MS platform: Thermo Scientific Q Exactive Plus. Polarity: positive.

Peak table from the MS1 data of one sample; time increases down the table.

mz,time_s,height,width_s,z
760.5776,892,1.4e6,3,1
355.2820,892,1.1e6,4,1
316.2849,893,2.3e6,2,1
716.5516,894,2.8e6,3,1
511.8815,895,6.4e5,10,2
520.8963,898,2.8e6,7,2
336.2896,898,2.7e6,3,1
519.3869,898,1.9e6,7,2
522.8721,898,8.7e5,8,2
633.4542,898,6.6e5,3,1
556.4054,898,9.9e5,9,2
659.4811,898,5.7e5,8,2
637.4680,898,5.3e5,9,2
626.4833,899,4.5e5,4,1
589.4283,900,8.5e5,5,1
369.2977,901,7.8e5,3,1
505.3711,901,3.6e6,8,2
504.3635,901,9.8e5,6,2
582.4572,901,7.5e5,3,1
507.8490,901,5.7e5,8,2
545.4019,902,1.5e6,4,1
615.4550,902,5.1e5,10,2
538.4309,903,8.5e5,5,1
698.4986,904,9.8e5,8,1
501.3758,904,1.8e6,5,1
593.4418,904,5.3e5,10,2
494.4048,906,8.2e5,4,1
457.3498,908,1.2e6,4,1
450.3789,909,4.8e5,3,1
571.4288,911,4.6e5,8,2
328.3212,912,3.7e6,4,1
556.5298,914,7.3e5,13,1
408.3683,915,1.0e6,5,1
413.3236,915,6.3e5,4,1
384.3471,916,1.6e6,3,1
512.5034,916,1.4e6,12,1
338.3416,916,6.1e5,4,1
427.3569,917,3.0e6,3,1
485.3598,917,1.9e6,2,1
445.3674,917,1.4e6,3,1
406.3291,917,1.2e6,3,1
463.3780,917,6.5e5,3,1
730.5671,917,4.5e5,5,1
549.4153,918,2.3e6,5,2
534.3920,918,1.7e6,3,2
548.4078,918,7.4e5,5,2
533.3845,918,6.4e5,3,2
686.5410,919,8.7e5,3,1
445.3674,921,6.0e5,4,1
642.5145,921,1.1e6,4,1
598.4885,923,1.4e6,3,1
554.4625,926,1.7e6,3,1
510.4363,930,1.3e6,4,1
144.9822,930,6.2e5,9,-
124.0869,933,1.3e6,3,-
680.4801,938,5.1e5,3,1
563.4135,941,4.8e5,6,2
578.4368,943,6.8e5,10,2
284.2949,945,5.2e5,3,1
592.4344,962,6.1e5,5,2
124.0870,965,4.7e5,2,-
607.4579,973,6.0e5,11,2
124.0870,1013,8.6e5,2,-
144.9822,1022,4.8e5,17,-
144.9823,1033,6.2e5,12,-
369.3518,1043,5.1e5,3,1
144.9822,1052,4.7e5,5,-
144.9822,1054,5.5e5,4,-
144.9823,1058,7.0e5,3,-
144.9823,1062,8.3e5,4,-
144.9823,1063,9.1e5,9,-
144.9822,1078,1.3e6,2,-
146.9804,1078,5.9e5,5,-
142.1591,1081,3.4e6,5,-
123.0804,1081,1.2e6,5,1
128.1070,1081,1.0e6,5,-
128.1433,1082,3.5e6,5,1
122.0964,1082,3.1e6,4,-
540.5347,1082,4.8e5,5,1
129.9876,1083,1.8e6,4,-
90.9765,1083,1.4e6,3,-
107.9668,1083,1.3e6,3,-
158.9641,1084,2.9e6,3,-
265.9626,1084,1.5e6,2,-
90.0914,1084,1.2e6,2,-
194.1176,1084,1.0e6,3,-
104.0706,1084,8.0e5,3,-
87.0442,1084,7.2e5,3,-
104.1070,1084,4.9e5,2,-
102.1277,1084,3.2e6,5,-
224.1283,1084,2.9e6,2,1
86.0602,1084,1.8e6,5,-
140.0682,1084,1.3e6,2,-
304.8944,1084,8.0e5,4,-
306.8947,1084,7.4e5,2,-
108.0808,1084,5.5e5,5,-
103.9555,1084,5.0e5,5,-
138.0914,1084,4.8e5,3,-
205.0171,1085,3.8e6,3,-
138.9952,1085,2.5e6,5,-
